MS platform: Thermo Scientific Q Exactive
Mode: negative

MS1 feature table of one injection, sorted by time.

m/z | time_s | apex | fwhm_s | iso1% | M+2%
348.177 | 431 | 2.3e5 | 4 | 51 | -
327.154 | 431 | 2.3e5 | 3 | - | -
289.616 | 431 | 1.8e5 | 4 | - | -
243.046 | 431 | 1.7e5 | 7 | - | -
341.170 | 431 | 4.8e5 | 3 | 36 | -
343.149 | 431 | 4.3e5 | 3 | - | -
885.549 | 431 | 3.5e5 | 4 | 53 | -
923.504 | 431 | 3.1e5 | 4 | 51 | 27
208.986 | 431 | 2.8e5 | 10 | - | -
467.155 | 431 | 2.5e5 | 3 | - | -
857.517 | 431 | 2.4e5 | 3 | 49 | -
287.106 | 431 | 2.2e5 | 4 | - | -
189.004 | 431 | 2.2e5 | 4 | - | -
514.657 | 431 | 2.1e5 | 2 | - | -
697.356 | 431 | 2.1e5 | 3 | - | -
161.009 | 431 | 2.0e5 | 3 | - | -
242.176 | 431 | 1.7e5 | 3 | - | -
297.614 | 431 | 1.6e5 | 4 | - | -
327.181 | 431 | 1.5e5 | 4 | - | -
462.232 | 431 | 1.4e5 | 3 | - | -
140.986 | 431 | 1.2e5 | 9 | - | -
267.090 | 431 | 1.2e5 | 11 | - | -
299.076 | 431 | 1.2e5 | 2 | - | -
810.528 | 431 | 1.2e5 | 6 | - | -
171.056 | 431 | 1.1e5 | 3 | - | -
883.532 | 431 | 1.1e5 | 3 | - | -
177.040 | 431 | 1.1e5 | 4 | - | -
297.109 | 431 | 1.1e5 | 3 | - | -
476.278 | 431 | 7.7e5 | 4 | 27 | -
336.159 | 431 | 6.1e5 | 4 | 40 | -
478.294 | 431 | 5.2e5 | 4 | 28 | -
626.347 | 431 | 2.8e5 | 3 | 34 | 29
270.618 | 431 | 2.4e5 | 3 | - | -
490.264 | 431 | 2.1e5 | 3 | - | -
460.216 | 431 | 2.0e5 | 3 | - | -
466.293 | 431 | 1.9e5 | 4 | - | -
314.081 | 431 | 1.9e5 | 4 | - | -
339.145 | 431 | 1.7e5 | 3 | - | -
351.165 | 431 | 1.4e5 | 2 | - | -
144.045 | 431 | 1.3e5 | 5 | - | -
478.227 | 431 | 1.3e5 | 3 | - | -
337.168 | 431 | 1.2e5 | 4 | - | -
434.239 | 431 | 1.2e5 | 2 | - | -
226.012 | 431 | 1.1e5 | 6 | - | -
412.217 | 431 | 1.1e5 | 4 | - | -
542.243 | 431 | 1.1e5 | 3 | - | -
410.200 | 432 | 7.3e5 | 3 | 28 | -
643.288 | 432 | 5.0e5 | 4 | 33 | -
604.318 | 432 | 3.8e5 | 3 | 46 | 32
504.309 | 432 | 2.8e5 | 3 | - | -
580.361 | 432 | 2.6e5 | 3 | - | -
457.236 | 432 | 2.4e5 | 3 | - | -
488.247 | 432 | 2.3e5 | 3 | - | -
446.201 | 432 | 1.8e5 | 3 | - | -
263.130 | 432 | 1.7e5 | 3 | - | -
448.216 | 432 | 1.6e5 | 3 | - | -
435.251 | 432 | 1.6e5 | 4 | - | -
356.175 | 432 | 1.5e5 | 4 | 49 | -
349.167 | 432 | 1.2e5 | 4 | - | -
506.324 | 432 | 1.2e5 | 4 | - | -
508.340 | 432 | 6.8e5 | 4 | 26 | -
544.317 | 432 | 6.0e5 | 4 | 27 | 39
122.976 | 432 | 5.5e5 | 12 | - | -
595.288 | 432 | 5.5e5 | 5 | - | -
568.266 | 432 | 4.3e5 | 4 | 33 | -
528.308 | 432 | 3.8e5 | 4 | 34 | -
317.160 | 432 | 3.6e5 | 4 | - | -
544.267 | 432 | 3.0e5 | 5 | - | -
260.104 | 432 | 2.5e5 | 5 | - | -
142.998 | 432 | 2.4e5 | 10 | - | -
576.286 | 432 | 2.3e5 | 3 | 39 | -
645.303 | 432 | 2.2e5 | 4 | - | -
513.908 | 432 | 2.0e5 | 3 | - | -
597.305 | 432 | 1.8e5 | 5 | - | -
572.348 | 432 | 1.8e5 | 5 | - | -
528.285 | 432 | 1.8e5 | 3 | - | -
134.894 | 432 | 1.6e5 | 9 | - | -
343.651 | 432 | 1.5e5 | 4 | - | -
529.909 | 432 | 1.4e5 | 2 | - | -
198.034 | 432 | 1.3e5 | 4 | - | -
503.132 | 432 | 1.3e5 | 3 | - | -
481.236 | 432 | 1.2e5 | 4 | - | -
350.175 | 432 | 1.1e5 | 3 | - | -
192.066 | 432 | 5.5e5 | 8 | 15 | -
305.160 | 432 | 4.3e5 | 5 | - | -
433.236 | 432 | 3.5e5 | 4 | - | -
319.176 | 432 | 2.1e5 | 6 | - | -
365.246 | 432 | 1.5e5 | 5 | - | -
436.245 | 432 | 1.4e5 | 3 | - | -
438.231 | 432 | 1.2e5 | 3 | - | -
208.934 | 432 | 2.8e5 | 8 | - | -
409.236 | 432 | 2.2e5 | 5 | - | -
496.268 | 432 | 1.9e5 | 5 | - | -
245.093 | 432 | 1.4e5 | 10 | - | -
271.041 | 432 | 1.4e5 | 5 | - | -
228.993 | 432 | 1.1e5 | 13 | - | -
210.931 | 432 | 1.1e5 | 8 | - | -
226.996 | 433 | 3.2e5 | 13 | - | -
498.262 | 433 | 1.7e5 | 5 | - | -
408.184 | 433 | 1.1e5 | 6 | - | -
